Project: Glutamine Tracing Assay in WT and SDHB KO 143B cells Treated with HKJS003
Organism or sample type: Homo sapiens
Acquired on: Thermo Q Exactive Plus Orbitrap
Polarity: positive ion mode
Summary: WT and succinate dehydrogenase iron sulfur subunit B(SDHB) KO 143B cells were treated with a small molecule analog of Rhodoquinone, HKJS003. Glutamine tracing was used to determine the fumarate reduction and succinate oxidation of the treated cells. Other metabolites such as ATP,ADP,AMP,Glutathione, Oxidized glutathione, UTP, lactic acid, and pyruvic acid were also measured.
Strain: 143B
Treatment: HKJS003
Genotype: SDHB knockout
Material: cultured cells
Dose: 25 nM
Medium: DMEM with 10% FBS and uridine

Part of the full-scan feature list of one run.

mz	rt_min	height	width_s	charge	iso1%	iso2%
183.078	8.49	7.0e4	7	-	-	-
124.087	8.52	1.8e5	25	-	-	-
162.021	8.52	1.5e5	4	-	-	-
186.197	8.52	1.4e5	13	-	-	-
120.045	8.52	1.2e5	9	-	-	-
72.045	8.52	1.2e5	10	-	-	-
156.991	8.52	1.2e5	10	-	-	-
338.083	8.52	1.0e5	11	-	-	-
150.067	8.54	2.6e5	4	-	-	-
331.078	8.54	2.3e5	17	-	-	-
267.098	8.54	1.7e5	11	-	-	-
276.156	8.54	1.5e5	13	-	-	-
643.173	8.54	1.5e5	13	1	47	-
332.068	8.54	1.3e5	14	-	-	-
130.087	8.54	1.3e5	13	-	-	-
253.023	8.54	7.8e4	10	-	-	-
125.082	8.54	7.5e4	7	-	-	-
349.118	8.54	7.0e4	10	-	-	-
125.038	8.54	6.4e4	11	-	-	-
144.982	8.57	5.0e5	30	-	-	-
151.064	8.57	4.3e5	7	-	-	-
153.071	8.57	3.6e5	7	-	-	-
334.079	8.57	2.9e5	17	-	-	-
337.085	8.57	2.4e5	16	-	-	-
76.022	8.57	2.0e5	14	-	-	-
642.174	8.57	1.7e5	13	-	-	-
648.188	8.57	1.0e5	10	-	-	-
288.075	8.57	9.7e4	11	-	-	-
122.097	8.57	9.2e4	10	-	-	-
664.154	8.57	8.8e4	9	-	-	-
105.063	8.57	8.6e4	9	-	-	-
301.187	8.57	8.0e4	9	-	-	-
86.061	8.59	5.4e5	13	-	-	-
352.061	8.59	3.7e5	16	-	-	-
100.076	8.59	3.0e5	13	-	-	-
626.206	8.59	2.8e5	13	1	62	-
132.056	8.59	2.4e5	13	-	-	-
313.126	8.59	1.9e5	6	-	-	-
296.081	8.59	1.3e5	10	-	-	-
128.107	8.59	9.3e4	11	-	-	-
